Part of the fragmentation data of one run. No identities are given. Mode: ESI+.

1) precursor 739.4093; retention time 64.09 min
339.978 (249), 347.340 (342), 364.296 (36), 365.343 (999), 365.959 (35), 370.371 (96), 614.627 (31), 615.682 (35), 720.872 (58), 722.238 (601)

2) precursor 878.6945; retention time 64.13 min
184.070 (999), 737.695 (107), 819.675 (35)

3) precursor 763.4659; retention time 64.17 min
184.064 (278), 322.016 (233), 389.410 (396), 407.421 (999), 578.595 (58), 621.740 (86), 622.644 (81), 744.813 (62), 746.306 (384)

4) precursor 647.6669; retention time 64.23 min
151.140 (90), 193.156 (147), 289.255 (281), 341.345 (239), 363.332 (112), 591.481 (157), 601.713 (71), 611.790 (177), 629.680 (999), 630.699 (110)

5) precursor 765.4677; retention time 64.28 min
321.926 (205), 323.986 (176), 389.393 (290), 390.480 (202), 391.443 (348), 407.458 (791), 408.435 (629), 409.420 (875), 709.772 (124), 748.393 (999)

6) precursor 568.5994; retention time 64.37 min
267.307 (873), 268.281 (999), 296.355 (188), 300.359 (225), 312.348 (97), 522.737 (47), 549.631 (81), 550.615 (267), 551.590 (106)

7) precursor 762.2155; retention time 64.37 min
149.044 (198), 184.073 (999), 221.084 (114), 281.050 (154), 282.050 (103), 283.047 (192), 299.061 (105), 301.058 (131), 343.014 (145), 417.033 (142)

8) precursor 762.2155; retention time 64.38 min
184.058 (559), 281.056 (551), 282.057 (396), 283.071 (878), 431.121 (577), 433.129 (380), 505.168 (956), 506.176 (623), 507.130 (999), 620.674 (691)

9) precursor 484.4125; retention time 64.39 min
232.198 (999), 233.179 (207), 465.653 (212), 466.501 (196), 467.432 (176)

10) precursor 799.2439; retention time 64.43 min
184.069 (539), 615.695 (119), 657.656 (538), 658.703 (380), 738.797 (53), 739.657 (999), 740.660 (389), 741.852 (80), 780.846 (202), 781.840 (568)

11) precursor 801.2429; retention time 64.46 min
184.035 (999), 185.040 (43), 645.704 (41), 659.646 (263), 660.661 (83), 740.818 (61), 741.731 (120), 742.758 (52), 782.808 (313), 783.818 (332)

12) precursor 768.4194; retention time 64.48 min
184.081 (351), 468.468 (143), 494.457 (217), 495.503 (277), 627.551 (999), 709.573 (148), 711.669 (171), 749.808 (254), 750.741 (332), 751.577 (171)

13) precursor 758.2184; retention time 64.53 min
149.044 (616), 221.084 (526), 225.042 (300), 281.050 (999), 299.061 (761), 341.017 (753), 355.069 (497), 359.028 (564), 415.036 (619), 429.087 (196)

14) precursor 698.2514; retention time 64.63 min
147.065 (136), 149.044 (453), 207.032 (202), 221.084 (999), 225.042 (593), 239.094 (312), 281.050 (394), 295.102 (351), 299.061 (285), 369.121 (138)

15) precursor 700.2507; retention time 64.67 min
149.044 (724), 207.032 (268), 221.084 (999), 222.084 (272), 223.080 (288), 225.042 (783), 227.039 (251), 239.094 (319), 281.050 (350), 299.061 (239)

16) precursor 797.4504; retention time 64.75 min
124.999 (70), 184.073 (999), 185.076 (37), 264.268 (174), 265.271 (133), 266.274 (50), 423.418 (32)

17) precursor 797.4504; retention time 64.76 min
184.070 (74), 423.455 (703), 616.696 (56), 738.707 (45), 778.823 (56), 779.848 (254), 780.497 (999)

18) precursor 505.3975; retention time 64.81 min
123.131 (90), 151.148 (148), 193.190 (92), 281.246 (60), 282.317 (179), 379.372 (85), 449.481 (72), 469.682 (57), 486.503 (69), 487.576 (999)

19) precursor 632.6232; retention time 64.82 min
252.268 (116), 253.271 (126), 264.268 (910), 265.271 (999), 266.274 (274), 282.278 (236), 283.282 (254), 613.609 (82), 614.613 (65), 632.628 (76)

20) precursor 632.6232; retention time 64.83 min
264.332 (434), 265.280 (425), 266.276 (77), 282.282 (56), 283.281 (50), 367.388 (30), 601.649 (132), 602.639 (86), 613.651 (999), 614.580 (571)

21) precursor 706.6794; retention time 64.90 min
184.073 (999), 264.268 (34), 407.314 (34), 409.332 (50), 453.217 (47), 454.221 (69), 580.362 (143), 706.675 (82)

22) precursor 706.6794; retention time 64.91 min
184.027 (573), 579.412 (232), 580.406 (862), 601.471 (224), 630.625 (307), 648.616 (627), 671.772 (223), 688.705 (769), 689.651 (625), 706.689 (999)

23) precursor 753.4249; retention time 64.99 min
339.993 (230), 361.440 (373), 378.417 (42), 379.407 (999), 380.059 (31), 697.655 (77), 735.349 (95), 736.377 (439)

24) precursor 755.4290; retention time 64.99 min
340.041 (167), 342.042 (169), 361.421 (315), 362.406 (153), 363.438 (207), 379.424 (888), 380.464 (507), 381.424 (716), 736.891 (101), 738.311 (999)

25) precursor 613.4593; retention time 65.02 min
264.317 (163), 265.284 (35), 445.339 (38), 496.607 (89), 500.745 (37), 501.403 (263), 550.653 (34), 556.812 (66), 557.449 (999)

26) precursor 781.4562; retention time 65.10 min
389.241 (53), 390.355 (55), 392.308 (97), 393.348 (61), 639.652 (642), 640.633 (999), 724.621 (54), 737.680 (48), 762.859 (82), 763.743 (108)

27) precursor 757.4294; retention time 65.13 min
342.023 (135), 343.127 (76), 379.406 (285), 381.423 (999), 382.418 (172), 697.737 (66), 699.855 (40), 721.813 (40), 739.783 (589), 740.571 (699)

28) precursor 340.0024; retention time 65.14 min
104.016 (15), 121.019 (15), 130.991 (129), 168.988 (11), 196.982 (52), 216.989 (16), 218.984 (28), 263.010 (15), 276.042 (214), 340.004 (999)

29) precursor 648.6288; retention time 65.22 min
151.184 (31), 193.140 (37), 300.369 (31), 612.637 (91), 630.651 (999), 631.590 (94)

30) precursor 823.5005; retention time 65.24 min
184.051 (999), 185.130 (131), 462.422 (137), 463.424 (129), 764.773 (34), 767.796 (52), 778.763 (41), 805.133 (79), 806.314 (949), 807.052 (39)

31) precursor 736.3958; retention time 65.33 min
139.072 (55), 146.001 (35), 184.073 (999), 185.076 (254), 186.078 (127), 197.114 (47), 241.181 (31), 255.157 (160), 294.781 (32), 297.202 (43)

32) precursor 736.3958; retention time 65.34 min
184.044 (296), 297.296 (212), 379.419 (144), 551.585 (165), 680.657 (199), 700.748 (133), 701.745 (697), 717.796 (495), 718.783 (999), 719.723 (733)

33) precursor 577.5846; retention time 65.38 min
137.129 (39), 517.613 (34), 519.624 (60), 520.712 (36), 521.639 (67), 535.612 (39), 541.616 (205), 558.777 (88), 559.684 (999), 560.621 (64)

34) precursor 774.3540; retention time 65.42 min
184.040 (438), 390.405 (58), 500.424 (68), 632.676 (48), 633.672 (999), 713.729 (73), 714.748 (73), 715.787 (42), 755.839 (342), 756.794 (263)

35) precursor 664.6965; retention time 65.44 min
395.263 (57), 495.264 (243), 496.268 (573), 551.327 (243), 552.330 (999), 607.389 (63), 608.393 (708), 629.535 (46), 646.685 (716), 647.545 (142)

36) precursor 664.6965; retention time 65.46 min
551.494 (31), 552.443 (112), 607.656 (180), 608.444 (999), 609.429 (31), 629.727 (90), 646.721 (451), 647.628 (302)

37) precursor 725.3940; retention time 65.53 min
333.376 (286), 340.014 (247), 351.366 (999), 364.438 (89), 539.518 (94), 651.714 (70), 669.553 (523), 706.995 (168), 707.800 (664), 708.584 (492)

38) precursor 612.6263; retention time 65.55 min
183.126 (114), 262.206 (999), 264.329 (157), 355.041 (128), 357.175 (175), 505.465 (108), 547.594 (119), 559.634 (154), 594.616 (511), 595.580 (269)

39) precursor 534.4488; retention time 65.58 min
155.093 (70), 268.314 (159), 284.307 (128), 296.220 (136), 476.382 (172), 478.547 (61), 489.543 (58), 492.559 (67), 516.571 (999), 517.505 (166)

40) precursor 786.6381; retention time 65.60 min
184.090 (31), 313.271 (101), 364.262 (84), 392.304 (584), 395.366 (186), 423.382 (34), 474.369 (999), 645.626 (37), 768.684 (205)

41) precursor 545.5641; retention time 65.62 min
123.130 (65), 137.158 (42), 149.149 (60), 177.120 (50), 191.174 (176), 233.217 (82), 487.551 (80), 489.587 (43), 527.604 (999), 528.530 (83)

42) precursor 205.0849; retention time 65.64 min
205.062 (138), 205.086 (181), 205.122 (999), 205.155 (162), 205.195 (847)

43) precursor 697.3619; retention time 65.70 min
305.350 (120), 323.321 (999), 339.985 (174), 355.275 (134), 639.703 (127), 640.587 (210), 641.537 (688), 678.731 (441), 679.673 (788), 680.487 (680)

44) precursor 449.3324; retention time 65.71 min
109.102 (118), 289.194 (299), 290.195 (942), 291.155 (814), 307.225 (286), 308.213 (175), 309.289 (411), 365.438 (440), 431.488 (999), 432.429 (322)

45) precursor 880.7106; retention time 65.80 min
184.041 (999), 185.065 (41), 510.653 (153), 511.611 (60), 592.658 (35), 739.813 (412), 821.840 (55), 862.379 (60), 863.161 (91), 863.843 (98)

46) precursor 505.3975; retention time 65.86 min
125.049 (79), 137.180 (99), 151.173 (119), 319.393 (83), 337.394 (89), 351.330 (84), 449.477 (90), 459.553 (87), 487.500 (999), 488.532 (170)

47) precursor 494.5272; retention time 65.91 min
439.216 (999), 476.445 (994)

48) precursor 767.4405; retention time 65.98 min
184.031 (36), 340.017 (171), 365.370 (112), 375.363 (374), 393.339 (999), 393.998 (33), 711.655 (99), 749.021 (79), 749.787 (254), 750.463 (343)

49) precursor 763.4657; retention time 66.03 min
184.039 (177), 578.681 (100), 621.812 (124), 622.712 (999), 702.737 (53), 703.895 (50), 744.869 (80), 745.823 (114), 746.651 (74)

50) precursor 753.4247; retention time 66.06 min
339.987 (189), 361.364 (348), 379.365 (999), 697.651 (44), 734.611 (41), 735.808 (226), 736.487 (294)

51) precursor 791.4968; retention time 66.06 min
184.068 (42), 321.962 (227), 417.458 (476), 435.435 (999), 605.605 (75), 606.616 (537), 649.756 (76), 650.769 (52), 772.935 (39), 774.346 (301)

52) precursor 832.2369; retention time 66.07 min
149.044 (279), 184.073 (201), 221.084 (450), 281.050 (444), 285.009 (189), 299.061 (310), 341.017 (244), 355.069 (999), 359.027 (187), 415.036 (235)

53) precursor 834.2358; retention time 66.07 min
149.044 (530), 221.084 (718), 239.094 (234), 281.050 (615), 285.009 (235), 299.061 (408), 341.017 (264), 355.069 (999), 356.069 (468), 357.066 (732)

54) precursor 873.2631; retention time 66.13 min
184.008 (342), 599.552 (178), 687.644 (995), 688.729 (972), 813.004 (338), 813.859 (533), 814.822 (292), 829.711 (185), 854.944 (999), 855.872 (651)

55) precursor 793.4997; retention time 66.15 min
321.906 (247), 323.988 (154), 417.463 (414), 418.502 (231), 435.502 (999), 436.505 (502), 437.433 (931), 608.653 (180), 775.910 (420), 776.557 (686)

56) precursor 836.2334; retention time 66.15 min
283.066 (145), 355.078 (504), 356.119 (411), 357.111 (999), 358.090 (391), 359.082 (299), 431.123 (150), 476.448 (507), 505.162 (182), 818.991 (226)

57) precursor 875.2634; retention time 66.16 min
184.083 (345), 601.546 (785), 689.666 (241), 690.705 (971), 788.805 (206), 815.805 (657), 816.725 (225), 829.850 (241), 856.927 (457), 857.897 (999)

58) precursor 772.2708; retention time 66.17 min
147.065 (118), 149.044 (402), 184.073 (114), 207.032 (187), 221.084 (999), 225.042 (529), 239.094 (316), 281.050 (373), 295.102 (245), 299.061 (267)

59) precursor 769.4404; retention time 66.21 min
377.442 (183), 393.327 (522), 394.396 (391), 395.354 (397), 468.500 (180), 628.610 (363), 713.726 (172), 750.812 (268), 751.708 (999), 752.544 (443)

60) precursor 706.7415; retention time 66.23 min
184.076 (178), 358.405 (70), 579.495 (138), 580.459 (576), 581.487 (124), 648.825 (120), 659.847 (64), 671.749 (110), 688.872 (434), 689.793 (999)

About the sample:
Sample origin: Homo sapiens
MS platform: LTQ Orbitrap Velos
Run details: treatment: icMERS-CoV infection; material: primary human microvascular endothelial cells; method: lipidomics, positive mode, HSS T3 column, LTQ Orbitrap Velos; time: 24 h; extract: MPLEx chloroform phase (lipids)
Data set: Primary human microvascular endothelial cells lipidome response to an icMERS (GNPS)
